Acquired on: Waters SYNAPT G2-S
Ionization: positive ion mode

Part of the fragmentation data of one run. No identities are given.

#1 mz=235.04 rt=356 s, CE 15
<Mz>104.93 138.94 140.10 156.95 157.94 159.03 164.95 170.32 171.57 175.97 191.14 192.12 192.96 194.96 199.02 213.76 221.14 235.04</Mz>
<height>9 72 9 22 13 14 11 8 15 11 11 10 12 10 11 10 11 100</height>

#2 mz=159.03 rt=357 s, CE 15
<Mz>55.60 56.18 77.02 81.06 89.00 101.00 106.72 112.99 113.03 115.01 116.99 116.99 117.99 119.78 127.01 131.00 159.03 159.04</Mz>
<height>36 38 17 19 53 37 23 100 50 28 83 35 45 19 68 45 74 17</height>

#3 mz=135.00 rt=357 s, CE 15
<Mz>68.04</Mz>
<height>100</height>

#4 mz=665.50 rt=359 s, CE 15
<Mz>80.22 115.08 162.07 191.05 205.98 206.47 230.73 333.26 337.28 340.66 348.83 351.26 352.24 369.27 370.27 477.17 526.28 665.51</Mz>
<height>38 39 29 40 24 30 25 27 24 31 31 54 30 26 28 25 23 100</height>

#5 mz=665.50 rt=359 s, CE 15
<Mz>70.06 115.08 131.91 141.05 189.27 261.03 261.04 284.71 333.25 352.25 369.27 370.28 383.67 530.35 562.31 646.58 647.49 665.51</Mz>
<height>9 10 18 11 15 9 12 9 15 15 20 12 21 9 21 12 13 100</height>

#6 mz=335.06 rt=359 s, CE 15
<Mz>122.94 122.95 138.94 140.95 156.95 159.03 162.97 164.95 176.95 180.98 190.96 194.96 200.98 202.96 218.99 220.97 261.03 321.11</Mz>
<height>12 13 100 12 28 27 15 22 10 11 27 19 28 9 41 8 63 8</height>

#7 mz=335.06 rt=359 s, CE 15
<Mz>78.98 79.05 116.99 122.95 138.94 156.95 159.03 162.97 164.95 176.95 190.96 190.97 194.96 200.98 218.99 219.99 261.03 262.03</Mz>
<height>10 14 14 38 100 31 32 48 22 16 22 10 11 30 69 18 54 11</height>

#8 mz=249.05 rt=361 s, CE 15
<Mz>59.96 67.44 72.73 73.92 75.13 77.14 91.60 119.17 119.78 145.96 153.75 158.88 185.07 218.92 227.00 236.56 241.45 244.45</Mz>
<height>71 73 57 69 83 58 56 65 57 85 55 62 61 100 70 58 57 69</height>

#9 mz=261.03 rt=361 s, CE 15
<Mz>81.05 81.06 104.94 122.95 132.98 138.94 140.94 148.96 162.97 164.95 170.02 186.04 200.98 208.47 209.05 213.36 218.99 233.14</Mz>
<height>25 17 18 28 23 100 22 19 28 30 19 52 13 13 35 22 20 24</height>

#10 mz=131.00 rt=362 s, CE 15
<Mz>104.99 106.59 112.99</Mz>
<height>93 43 100</height>

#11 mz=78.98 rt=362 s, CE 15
<Mz>77.71</Mz>
<height>100</height>

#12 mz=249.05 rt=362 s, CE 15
<Mz>106.99 123.06 147.08 151.10 162.06 164.95 203.04 213.03 231.05 249.05 249.18</Mz>
<height>23 27 39 61 31 74 31 28 26 100 26</height>

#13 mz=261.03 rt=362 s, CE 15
<Mz>69.04 86.05 93.06 117.05 135.94 138.94 140.95 155.55 162.97 162.97 163.97 176.95 195.71 196.03 196.07 200.00 210.01 218.99</Mz>
<height>27 26 31 26 29 54 77 29 30 100 25 45 52 31 34 43 42 59</height>

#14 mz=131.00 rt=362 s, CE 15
<Mz>62.56 85.09 104.99 116.94 128.11</Mz>
<height>40 94 71 100 79</height>

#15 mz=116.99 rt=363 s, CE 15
<Mz>117.00</Mz>
<height>100</height>

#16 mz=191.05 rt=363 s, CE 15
<Mz>50.05 51.21 53.99 59.29 76.45 81.53 81.63 90.21 104.01 112.07 113.93 142.71 143.48 147.06 147.78 170.34 176.80 182.69</Mz>
<height>54 49 60 67 51 61 48 52 52 49 56 65 77 100 81 52 81 50</height>

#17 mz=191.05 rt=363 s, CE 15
<Mz>75.02 78.98 102.00 103.01 103.01 106.97 113.03 116.99 134.02 134.99 139.28 152.10 156.14 159.03 169.01 174.51 179.12 179.59</Mz>
<height>52 54 70 64 53 50 82 34 45 68 100 52 43 91 84 34 34 66</height>

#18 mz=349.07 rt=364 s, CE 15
<Mz>52.69 74.30 91.24 122.95 138.94 140.94 148.93 156.95 164.95 190.96 200.99 218.99 261.03 270.39 289.15 303.08 304.38 305.79</Mz>
<height>17 18 22 15 62 26 20 25 30 31 25 35 100 16 19 15 15 16</height>

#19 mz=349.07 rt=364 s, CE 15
<Mz>78.98 122.94 122.95 138.94 140.93 140.95 156.95 162.97 178.97 182.98 190.96 200.98 203.00 218.99 261.00 261.03 261.04 336.40</Mz>
<height>29 31 22 100 32 42 33 52 26 23 69 47 38 77 22 71 35 24</height>

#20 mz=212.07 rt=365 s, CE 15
<Mz>51.66 54.33 57.84 60.93 61.22 68.87 82.43 86.79 88.33 92.93 99.47 101.64 126.89 150.41 167.27 168.95 169.66 174.89</Mz>
<height>54 77 56 55 57 62 55 55 60 75 78 81 100 67 99 58 91 69</height>

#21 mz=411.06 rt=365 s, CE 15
<Mz>69.07 74.96 111.08 143.96 275.72 280.19 311.62 320.21 328.92 335.37 349.96 352.91 359.87 393.05 400.02 402.41 410.89 411.07</Mz>
<height>5 7 8 7 6 7 8 12 11 5 6 8 13 10 7 6 7 100</height>

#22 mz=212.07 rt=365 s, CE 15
<Mz>55.63 78.91 78.98 79.98 81.04 82.05 83.05 92.04 104.94 107.05 116.97 129.09 138.94 139.94 171.42 176.05 183.00 186.22</Mz>
<height>30 30 100 32 33 83 48 27 36 62 48 55 28 30 74 44 29 91</height>

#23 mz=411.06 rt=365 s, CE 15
<Mz>114.04 129.03 130.71 133.09 159.04 182.09 183.05 186.12 195.10 198.11 223.12 281.12 317.27 349.23 365.22 384.33 393.05 411.06</Mz>
<height>7 6 6 9 15 12 8 6 8 12 6 9 20 10 8 11 9 100</height>

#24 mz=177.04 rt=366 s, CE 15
<Mz>50.66 57.33 72.48 78.98 86.45 87.02 101.77 112.99 120.80 133.84 135.00 148.11 151.17 156.98 159.04 163.95 174.63 177.20</Mz>
<height>34 37 53 36 38 58 31 45 30 44 43 30 35 39 100 42 32 35</height>

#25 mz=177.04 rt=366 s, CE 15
<Mz>62.98 71.05 78.98 86.98 88.98 89.00 101.00 103.01 104.99 115.01 116.99 117.40 123.38 131.00 133.02 135.00 140.93 159.03</Mz>
<height>23 20 84 24 28 23 30 100 42 30 44 50 46 30 71 44 18 78</height>

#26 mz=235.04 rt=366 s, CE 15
<Mz>86.25 86.82 91.41 94.01 94.72 111.40 134.81 135.17 138.94 153.10 156.95 165.04 179.84 207.06 207.50 217.02 235.04 235.06</Mz>
<height>15 14 13 15 20 13 19 18 48 19 20 35 14 15 15 15 100 15</height>

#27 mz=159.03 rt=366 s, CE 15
<Mz>77.07 78.98 87.02 87.02 97.00 101.00 103.01 115.01 116.99 117.99 119.00 122.06 123.02 129.03 131.55 133.33 135.20 142.28</Mz>
<height>37 26 19 23 18 29 16 21 100 17 14 14 22 35 47 17 21 23</height>

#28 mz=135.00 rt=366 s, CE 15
<Mz>78.98 80.98 124.80 135.00</Mz>
<height>27 87 41 100</height>

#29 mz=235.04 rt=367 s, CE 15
<Mz>106.95 122.95 125.06 138.94 138.94 140.94 141.05 156.95 164.95 166.11 190.96 192.12 194.05 194.95 195.96 217.03 222.08 235.04</Mz>
<height>4 8 12 27 37 5 4 8 7 7 4 6 7 10 4 6 7 100</height>

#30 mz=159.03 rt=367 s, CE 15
<Mz>62.99 78.98 86.98 87.02 100.99 101.00 103.01 103.74 105.01 113.00 114.00 116.99 117.00 117.20 129.03 131.01 131.04 159.03</Mz>
<height>29 28 30 25 16 19 26 15 28 18 18 58 27 19 40 20 17 100</height>

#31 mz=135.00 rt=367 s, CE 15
<Mz>62.99 74.95 78.98 94.54 107.01 121.03 135.00</Mz>
<height>70 51 51 37 65 100 65</height>

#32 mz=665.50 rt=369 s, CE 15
<Mz>66.47 70.06 115.08 116.08 177.17 250.92 258.22 291.46 310.63 351.26 369.27 407.84 474.83 506.19 525.66 544.61 665.49 665.50</Mz>
<height>24 23 32 24 22 25 28 34 31 38 23 21 34 33 26 56 29 100</height>

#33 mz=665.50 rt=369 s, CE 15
<Mz>70.06 157.34 159.08 261.03 313.41 319.98 351.26 352.24 352.86 369.27 523.98 547.70 566.18 625.45 643.47 648.51 659.10 665.50</Mz>
<height>8 9 6 8 13 8 34 7 7 12 10 8 7 10 7 11 8 100</height>

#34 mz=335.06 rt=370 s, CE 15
<Mz>71.35 104.94 122.94 138.94 140.95 146.94 156.95 159.03 162.97 164.95 176.95 190.96 200.98 202.96 218.99 220.99 261.03 263.03</Mz>
<height>8 7 18 100 8 9 17 16 21 25 8 21 9 13 41 8 49 8</height>

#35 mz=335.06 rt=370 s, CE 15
<Mz>78.98 81.06 122.95 131.00 138.94 140.93 140.95 156.95 159.03 162.97 164.95 172.96 178.97 194.96 200.99 218.99 219.99 261.03</Mz>
<height>11 12 37 10 100 9 9 35 24 39 20 9 11 9 19 48 10 55</height>

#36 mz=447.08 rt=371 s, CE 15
<Mz>56.25 104.58 149.25 192.76 205.37 214.99 221.00 235.04 252.02 261.14 265.29 301.36 330.39 333.89 356.51 361.13 369.25 388.52</Mz>
<height>8 8 10 7 8 7 10 100 10 7 9 9 10 9 10 7 7 11</height>

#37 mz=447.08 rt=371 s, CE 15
<Mz>100.71 138.40 221.00 221.00 226.95 235.04 236.03 236.04 236.44 237.03 278.08 326.38 337.21 351.63 355.61 366.71 398.13 447.19</Mz>
<height>5 5 8 11 4 100 4 7 7 6 4 5 6 7 4 11 4 4</height>

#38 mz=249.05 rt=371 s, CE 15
<Mz>50.44 51.51 116.02 125.21 131.07 133.08 142.73 166.45 168.21 169.16 173.23 205.85 213.43 219.41 229.42 244.21 249.05 249.06</Mz>
<height>51 57 52 52 46 72 49 53 62 48 63 57 50 46 46 70 100 46</height>

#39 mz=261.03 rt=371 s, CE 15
<Mz>74.18 81.06 88.02 104.94 122.95 138.94 148.07 148.96 154.07 162.97 163.97 164.95 172.99 188.25 190.97 200.99 218.99 223.05</Mz>
<height>16 22 16 20 36 36 15 28 18 100 14 21 14 25 37 28 25 17</height>

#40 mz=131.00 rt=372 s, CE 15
<Mz>103.02 112.07 122.40</Mz>
<height>69 56 100</height>

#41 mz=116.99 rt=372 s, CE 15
<Mz>77.03 83.18</Mz>
<height>70 100</height>

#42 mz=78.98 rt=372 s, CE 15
<Mz>51.50 72.17</Mz>
<height>100 41</height>

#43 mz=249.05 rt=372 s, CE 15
<Mz>98.08 135.93 138.09 138.94 144.08 169.66 186.97 188.09 190.96 210.05 231.05 249.04 249.05 249.06 249.21</Mz>
<height>15 18 25 25 47 22 26 24 16 33 20 20 100 65 20</height>

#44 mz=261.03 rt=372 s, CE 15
<Mz>78.98 104.94 122.95 123.10 123.94 124.95 138.09 138.94 140.08 156.00 158.94 162.97 163.97 182.97 185.02 200.98 203.00 218.99</Mz>
<height>23 44 100 23 29 17 21 46 17 23 31 40 51 17 18 37 16 36</height>

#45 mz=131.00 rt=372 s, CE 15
<Mz>58.25 78.98 80.98 107.05 112.99 116.99</Mz>
<height>22 40 22 100 52 29</height>

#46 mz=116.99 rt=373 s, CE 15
<Mz>68.14 108.57</Mz>
<height>89 100</height>

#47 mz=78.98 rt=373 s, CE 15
<Mz>52.40</Mz>
<height>100</height>

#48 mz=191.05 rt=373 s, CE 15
<Mz>50.47 80.41 83.32 85.50 88.01 89.43 97.21 102.04 109.82 111.00 111.84 125.06 136.85 157.02 167.41 170.00 177.32 185.52</Mz>
<height>66 62 64 65 96 64 72 63 77 99 62 69 66 61 77 60 100 60</height>

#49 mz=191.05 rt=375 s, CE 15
<Mz>77.00 78.98 80.54 92.99 103.01 111.02 111.08 113.00 115.01 119.00 123.06 133.02 134.02 136.08 138.70 141.03 151.04</Mz>
<height>16 53 33 30 100 25 25 29 22 21 24 63 66 32 21 22 16</height>

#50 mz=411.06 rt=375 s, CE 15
<Mz>67.19 94.85 112.16 124.53 132.76 133.66 139.35 140.92 156.85 239.53 241.54 254.70 296.15 313.64 325.32 332.71 354.60 411.06</Mz>
<height>9 14 9 15 10 10 13 9 16 9 9 9 29 10 10 10 8 100</height>

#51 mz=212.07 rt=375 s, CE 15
<Mz>72.04 73.70 79.10 97.07 113.10 119.01 128.11 129.27 138.94 140.95 156.95 158.88 159.06 162.03 177.95 180.98 202.66 205.37</Mz>
<height>28 31 80 27 32 100 72 46 46 34 31 39 31 27 50 57 36 39</height>

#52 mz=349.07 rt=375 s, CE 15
<Mz>79.05 115.01 116.26 122.94 138.94 156.94 162.97 164.95 178.97 190.96 190.97 193.38 200.98 218.99 231.26 261.03 262.03 326.99</Mz>
<height>28 20 19 98 100 29 37 95 20 22 22 20 64 75 17 85 24 20</height>

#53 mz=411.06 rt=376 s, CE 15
<Mz>107.07 111.32 153.09 169.97 180.54 183.10 193.83 200.91 225.14 241.13 243.09 251.28 282.64 297.06 326.01 364.58 393.06 411.07</Mz>
<height>6 6 11 6 6 7 12 6 9 7 7 15 15 6 6 7 22 100</height>

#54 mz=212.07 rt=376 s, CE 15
<Mz>78.98 92.04 103.01 108.99 111.30 124.23 138.94 139.01 159.03 159.03 164.95 169.08 174.21</Mz>
<height>39 47 72 77 35 75 60 37 91 100 47 47 37</height>

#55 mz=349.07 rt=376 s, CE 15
<Mz>78.98 122.95 136.96 138.94 138.94 140.95 146.94 156.95 159.03 162.97 164.96 171.96 176.95 190.96 218.99 219.99 261.03 343.17</Mz>
<height>36 42 24 70 28 31 25 51 21 100 19 25 30 31 79 19 62 20</height>

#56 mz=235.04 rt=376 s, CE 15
<Mz>81.04 101.53 103.05 106.33 114.00 133.04 137.22 138.94 138.94 150.27 153.06 160.03 172.47 190.00 203.04 220.64 235.03 235.04</Mz>
<height>26 23 19 17 17 38 21 33 28 19 34 17 33 43 18 17 50 100</height>

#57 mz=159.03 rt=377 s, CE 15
<Mz>62.99 69.07 78.98 85.00 90.22 101.04 103.01 112.99 115.01 116.99 120.07 122.45 129.03 129.40 131.00 132.01 148.45 159.03</Mz>
<height>80 21 37 25 31 36 33 38 20 100 25 21 22 24 75 21 33 63</height>

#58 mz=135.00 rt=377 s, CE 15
<Mz>58.11 62.98 80.26 104.99 107.01 134.99</Mz>
<height>28 39 56 43 34 100</height>

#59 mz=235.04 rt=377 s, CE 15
<Mz>79.98 120.93 122.95 124.06 138.94 139.64 140.93 156.94 157.32 164.96 170.11 174.17 187.14 194.96 222.05 235.03 235.04 235.42</Mz>
<height>12 15 11 14 100 13 17 26 20 23 23 41 35 24 19 73 25 31</height>

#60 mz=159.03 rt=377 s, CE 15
<Mz>63.99 85.00 87.02 98.98 99.11 101.00 102.00 103.01 112.99 116.99 119.12 123.00 129.03 131.00 141.02 142.03 145.03 159.03</Mz>
<height>26 25 44 57 24 74 20 36 18 100 22 38 19 50 56 19 25 40</height>
